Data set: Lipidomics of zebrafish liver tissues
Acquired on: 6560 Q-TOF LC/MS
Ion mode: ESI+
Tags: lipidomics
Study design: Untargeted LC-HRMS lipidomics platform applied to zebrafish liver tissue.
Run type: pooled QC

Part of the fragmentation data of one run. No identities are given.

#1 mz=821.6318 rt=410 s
above 50% of base peak:
184.0719, 680.5693, 762.5771
15-50%:
197.1165, 638.5880, 681.5742
below 15%:
86.0966, 185.0752, 201.1231, 238.9812, 357.0603, 463.9507, 522.3875, 639.5825, 640.6140, 763.5321, 763.5940

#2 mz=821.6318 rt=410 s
above 50% of base peak:
680.5665
15-50%:
86.0940, 184.0751, 681.5804, 762.5765, 762.6100
below 15%:
185.0771, 516.8924, 599.4679, 638.5795, 640.3112, 679.5544, 763.6137, 773.6054, 811.5891

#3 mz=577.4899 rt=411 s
above 50% of base peak:
577.4822
15-50%:
96.0910, 183.1014
below 15%:
81.0703, 147.0638, 247.2312, 264.2384, 339.0379, 469.4845

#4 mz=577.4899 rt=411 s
above 50% of base peak:
81.0701, 85.1012, 427.1845
15-50%:
264.2411, 557.3184, 560.5394

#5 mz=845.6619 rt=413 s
above 50% of base peak:
683.6378, 788.6173
15-50%:
662.5786, 682.6328, 786.5803
below 15%:
200.2358, 264.2686, 300.2885, 645.3961, 664.6116, 665.6269, 684.6495, 727.1350, 775.6046, 787.5883, 792.6604, 811.6093, 839.7352

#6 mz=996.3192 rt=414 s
above 50% of base peak:
355.0690, 371.1007, 429.0869, 445.1204
15-50%:
73.0475, 223.0628, 281.0524, 341.0176, 356.0759, 372.1011, 446.1181, 503.1068
below 15%:
221.0840, 266.9948, 282.0530, 297.0811, 415.0385, 430.0858

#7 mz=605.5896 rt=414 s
above 50% of base peak:
299.2588, 346.3331, 570.5466
below 15%:
100.1102, 121.1032, 294.2822, 300.2585, 317.2659, 347.3389, 517.4597, 526.8872, 571.5485, 572.2761, 588.5663

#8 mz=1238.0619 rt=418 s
above 50% of base peak:
643.5264
15-50%:
617.5116
below 15%:
617.7158, 618.5114, 644.5342, 981.2727

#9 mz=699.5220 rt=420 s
above 50% of base peak:
617.5121
15-50%:
104.9988
below 15%:
77.0055, 83.0852, 97.1013, 123.0119, 147.0663, 173.0942, 203.1046, 208.0304, 281.0486, 282.0542, 313.3044, 355.3238, 357.2827, 385.2741, 618.5155, 640.4971

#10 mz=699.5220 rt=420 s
above 50% of base peak:
617.5117
15-50%:
97.1009, 429.3041
below 15%:
115.0193, 123.0089, 169.0978, 222.0858, 229.1968, 293.2272, 295.1019, 297.1018, 355.3225, 387.2818, 413.3068, 618.5154, 618.7593, 681.5950, 683.6087

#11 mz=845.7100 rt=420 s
above 50% of base peak:
184.0725
15-50%:
185.0755
below 15%:
74.0457, 323.1709, 414.8313, 442.3918, 507.4019, 528.4005, 548.4713, 573.4525, 601.5256, 662.5970, 665.6174, 666.6390, 684.6450, 786.5110, 787.5581

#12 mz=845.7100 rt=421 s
above 50% of base peak:
184.0744
15-50%:
124.9991, 145.1001, 146.1535, 185.0744, 683.6409, 684.6484
below 15%:
465.3424, 479.3613, 526.3990, 572.4349, 662.5880, 786.6025, 788.6312

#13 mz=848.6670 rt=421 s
above 50% of base peak:
848.6553
15-50%:
184.0727
below 15%:
185.0393, 185.0757, 533.4197, 538.3948, 538.4204, 551.5043, 667.6429, 668.6337, 707.5925, 708.5806, 731.6196, 787.6137, 790.6183, 813.6922, 832.0529

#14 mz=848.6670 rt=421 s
above 50% of base peak:
848.6606
below 15%:
116.0531, 184.0726, 551.4900, 597.9230, 638.1384, 686.6606, 707.5953, 790.6162, 839.1632

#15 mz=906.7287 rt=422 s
above 50% of base peak:
265.1911, 577.5021, 587.4699, 595.4683, 615.4607
15-50%:
95.0866, 109.0992, 184.0754, 545.4559, 569.4446, 588.4641, 593.4594, 597.4875, 607.4670, 615.4911, 624.5070, 743.1016, 871.6946

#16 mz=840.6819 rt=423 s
above 50% of base peak:
184.0732
15-50%:
185.0764, 660.6293, 822.6802
below 15%:
121.1011, 146.9822, 278.2833, 283.0453, 381.3453, 642.6158, 655.5712, 656.5701, 657.5713, 658.5223, 661.6185, 781.5667, 823.6764, 840.6912

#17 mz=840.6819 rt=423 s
above 50% of base peak:
184.0735, 822.6845
15-50%:
559.4364
below 15%:
165.0913, 185.0786, 278.2779, 345.3470, 481.4418, 495.4026, 642.6197, 643.6149, 660.6266, 661.6329, 776.4717, 782.5658, 823.6828, 836.6754

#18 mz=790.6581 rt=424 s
above 50% of base peak:
184.0731
15-50%:
185.0756
below 15%:
86.0956, 186.0767, 491.3677, 534.3954, 649.5128

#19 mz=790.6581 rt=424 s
above 50% of base peak:
184.0735
15-50%:
185.0765
below 15%:
60.0800, 165.1625, 180.1473, 186.0790, 517.3291, 649.5217, 650.5191, 747.4817

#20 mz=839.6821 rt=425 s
above 50% of base peak:
839.6730
15-50%:
184.0726
below 15%:
81.0701, 90.0933, 165.1267, 185.0714, 258.2267, 383.3695, 653.5322, 658.6039, 659.6219, 660.6292, 702.6271, 779.6193, 780.5535, 780.6234, 821.6681, 822.6857

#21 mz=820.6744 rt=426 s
above 50% of base peak:
184.0736, 820.6646
below 15%:
86.0941, 185.0774, 186.0786, 275.2320, 343.2648, 355.0770, 384.3868, 521.4221, 524.4388, 549.4508, 603.5320, 618.4587, 658.6126, 694.6047, 739.5794, 778.6410

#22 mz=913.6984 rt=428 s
above 50% of base peak:
913.6893
below 15%:
97.0658, 105.0686, 149.1323, 165.0913, 223.0767, 231.1729, 321.2229, 344.0107, 344.2303, 358.0685, 431.0924, 596.4679, 597.4780, 611.4681, 617.5135, 659.4564, 878.7308

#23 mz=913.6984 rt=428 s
above 50% of base peak:
913.6879
15-50%:
878.7278
below 15%:
180.1814, 184.0754, 286.0407, 307.1327, 353.1234, 597.4852, 598.4936, 614.4954, 619.5239, 780.4283, 877.7241, 879.7336, 880.4694

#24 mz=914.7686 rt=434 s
above 50% of base peak:
338.2267, 575.4992, 599.5037, 601.5095, 616.4986, 617.5012, 879.7359
15-50%:
162.1352, 337.2294, 339.2856, 441.3665, 597.4901, 598.4903, 600.4978, 615.4987, 618.5162, 643.5209, 897.7417

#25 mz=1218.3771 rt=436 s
above 50% of base peak:
355.0692, 371.0998, 445.1208
15-50%:
73.0441, 281.0497, 341.0133, 429.0883, 431.1005, 440.8410, 741.1861
below 15%:
109.1108, 356.0681, 370.1215, 430.0939, 519.1452, 593.1524, 651.1493, 837.6815

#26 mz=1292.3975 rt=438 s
above 50% of base peak:
355.0692, 371.1012, 429.0860, 445.1205
15-50%:
221.0822, 281.0513, 341.0185, 430.0865, 503.1065
below 15%:
147.0625, 282.0569, 297.0805, 369.0823, 372.0970, 415.0355, 446.1201, 519.1437, 852.6877

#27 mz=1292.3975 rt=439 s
above 50% of base peak:
355.0705, 371.1008, 445.1177
15-50%:
266.9987, 281.0526, 372.0990, 429.0851, 519.1349
below 15%:
149.0422, 221.0832, 223.0627, 297.0819, 356.0703, 431.0891, 446.1187, 503.1042, 520.1522, 832.0483

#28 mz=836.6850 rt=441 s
above 50% of base peak:
563.4674, 836.6858
15-50%:
71.0479, 111.0786, 145.1031, 523.4686, 537.3989, 571.4645, 591.4965
below 15%:
215.1788, 417.2903, 549.4880, 550.4877, 565.4810, 566.4907, 572.4717, 577.5237, 819.7000

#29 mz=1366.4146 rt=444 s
above 50% of base peak:
355.0702, 371.1010, 445.1204
15-50%:
429.0898
below 15%:
73.0463, 147.0634, 221.0846, 281.0546, 297.0840, 341.0154, 356.0731, 430.0842, 447.8087, 503.1002, 519.1385, 577.1270, 948.7086

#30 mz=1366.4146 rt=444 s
above 50% of base peak:
371.1001, 445.1210
15-50%:
355.0678, 429.0898, 503.1104
below 15%:
222.0863, 297.0791, 342.0222, 430.0885, 446.1254, 476.1199, 519.1482, 725.1613, 815.2100, 831.9416

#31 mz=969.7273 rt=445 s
above 50% of base peak:
969.7344
15-50%:
271.3176
below 15%:
173.1305, 347.2536, 367.2175, 382.2811, 556.7744, 602.5163, 604.5332, 653.5367, 691.4649, 698.5577, 723.5950, 899.6465, 915.3387, 935.7802

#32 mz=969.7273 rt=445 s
above 50% of base peak:
246.2318, 283.1556, 657.1257
15-50%:
121.0506, 281.0527, 448.1091, 554.4282, 570.4564, 678.5436, 713.5110, 813.8476
below 15%:
789.4983

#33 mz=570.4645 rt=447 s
above 50% of base peak:
371.2265, 570.4579
15-50%:
133.0858, 201.1139, 223.0955, 300.2878, 553.4334
below 15%:
97.0659, 371.4254, 372.2306

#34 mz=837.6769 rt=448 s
above 50% of base peak:
573.4892, 837.6691
15-50%:
135.1182, 139.1479, 184.0751, 213.1622, 235.1678, 543.4441, 565.4880, 571.4678
below 15%:
229.1554, 231.1780, 521.4565, 565.4247, 580.5286, 592.5099, 597.4919, 820.6110

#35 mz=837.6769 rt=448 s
above 50% of base peak:
837.6660
15-50%:
79.0539, 551.5002, 564.4727, 573.4821, 575.5065, 593.4496, 821.6641
below 15%:
305.2086, 519.4405, 540.3643, 541.4275, 557.4481, 569.4553, 592.5053, 595.4748, 652.5317, 723.5567

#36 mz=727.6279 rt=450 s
above 50% of base peak:
727.6268
below 15%:
99.1185, 489.0480, 711.1096

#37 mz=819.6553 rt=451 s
above 50% of base peak:
819.6449
15-50%:
184.0723, 446.1189
below 15%:
223.0761, 356.0745, 357.0593, 359.0718, 384.3719, 437.4170, 575.4916

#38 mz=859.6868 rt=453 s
above 50% of base peak:
859.6761
15-50%:
67.0547, 184.0746, 185.0756
below 15%:
261.2182, 397.3837, 397.6751, 577.5118, 578.5210, 591.4364, 775.5966, 799.4892

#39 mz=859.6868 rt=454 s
above 50% of base peak:
859.6783
15-50%:
183.1006
below 15%:
184.0760, 185.0751, 397.3771, 484.2190, 578.5193

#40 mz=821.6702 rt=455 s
above 50% of base peak:
821.6607
15-50%:
430.0854
below 15%:
173.0905, 357.2224, 442.3787, 545.4736, 593.4524, 609.3729

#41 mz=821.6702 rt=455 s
above 50% of base peak:
821.6660
below 15%:
141.0963, 166.1673, 231.1767

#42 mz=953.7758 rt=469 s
above 50% of base peak:
953.7657
below 15%:
494.3896, 760.6439

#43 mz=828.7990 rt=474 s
above 50% of base peak:
570.5479
15-50%:
523.4724
below 15%:
104.1074, 184.0766, 292.2139, 524.4769, 569.5481, 572.4722

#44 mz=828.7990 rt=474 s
above 50% of base peak:
570.5475
15-50%:
523.4722, 828.7983
below 15%:
95.0835, 569.5418

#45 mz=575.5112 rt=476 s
above 50% of base peak:
575.5072
below 15%:
83.0857, 298.3477

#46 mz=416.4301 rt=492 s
above 50% of base peak:
416.4278
15-50%:
86.0950, 301.2155, 357.2266
below 15%:
399.2581

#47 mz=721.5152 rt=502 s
above 50% of base peak:
257.2282, 397.2740, 398.2753, 443.8594
15-50%:
139.0472, 185.0751, 415.8424, 471.2285

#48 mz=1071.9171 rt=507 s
above 50% of base peak:
1071.9099
15-50%:
147.1140, 269.2299, 291.2063, 446.1059, 547.4418, 716.6656, 904.5805
below 15%:
121.1001, 183.1176, 355.2407, 548.4481, 631.5716, 697.5663, 717.6635, 816.6574, 829.6848

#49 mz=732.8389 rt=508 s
above 50% of base peak:
732.8302
15-50%:
69.0438, 89.0575
below 15%:
116.0767, 120.9960, 381.3126, 463.3060, 483.2783

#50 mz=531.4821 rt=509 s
above 50% of base peak:
115.0209, 143.0152
15-50%:
71.0881, 74.0597, 77.0050, 105.0002, 220.1734
below 15%:
73.0268, 89.0044, 278.2860, 319.0823, 383.1770

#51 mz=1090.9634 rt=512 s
above 50% of base peak:
1090.9470
15-50%:
121.1004, 177.1630, 270.2302, 279.2098, 293.2449, 603.5115, 627.5171, 792.6722, 817.6910, 1073.9188
below 15%:
109.0995, 173.1305, 175.1482, 267.2121, 289.1904, 538.1386, 923.7816

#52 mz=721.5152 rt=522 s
above 50% of base peak:
397.2765, 398.2824
15-50%:
118.0947, 178.1151, 248.2431, 347.2862, 471.2391, 588.3013, 664.3690
below 15%:
271.2406, 472.2444

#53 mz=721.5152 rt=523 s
above 50% of base peak:
471.2357
15-50%:
125.0597, 161.1346, 397.2704, 610.3342

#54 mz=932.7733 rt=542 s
above 50% of base peak:
270.3148
15-50%:
932.7691
below 15%:
100.1111, 203.1285, 633.5845, 634.5822, 659.6047, 800.1726

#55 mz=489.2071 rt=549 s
above 50% of base peak:
149.0225, 195.0990, 453.2200, 489.2025
15-50%:
328.2510, 433.2528

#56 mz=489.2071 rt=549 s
above 50% of base peak:
489.2004
15-50%:
165.0548
below 15%:
219.1008

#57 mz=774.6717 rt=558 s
above 50% of base peak:
76.0755, 184.0735
15-50%:
121.0493
below 15%:
155.0679, 183.1003, 603.5342, 773.0417

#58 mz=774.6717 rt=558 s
above 50% of base peak:
76.0763
below 15%:
97.0627, 127.0735, 191.1043, 223.0586, 341.1757, 370.1212, 514.2255

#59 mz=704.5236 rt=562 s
above 50% of base peak:
71.0846, 74.0316
15-50%:
89.0577, 133.0838, 143.0143, 239.1491, 281.0545, 454.2157, 547.3185, 687.4858
below 15%:
130.1573

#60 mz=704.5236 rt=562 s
above 50% of base peak:
704.5150
15-50%:
86.0941, 259.1665, 283.0439, 649.4113, 687.4860, 687.5967
below 15%:
85.1019, 335.2145, 358.0698, 429.0865, 503.3022, 535.3000, 611.3063
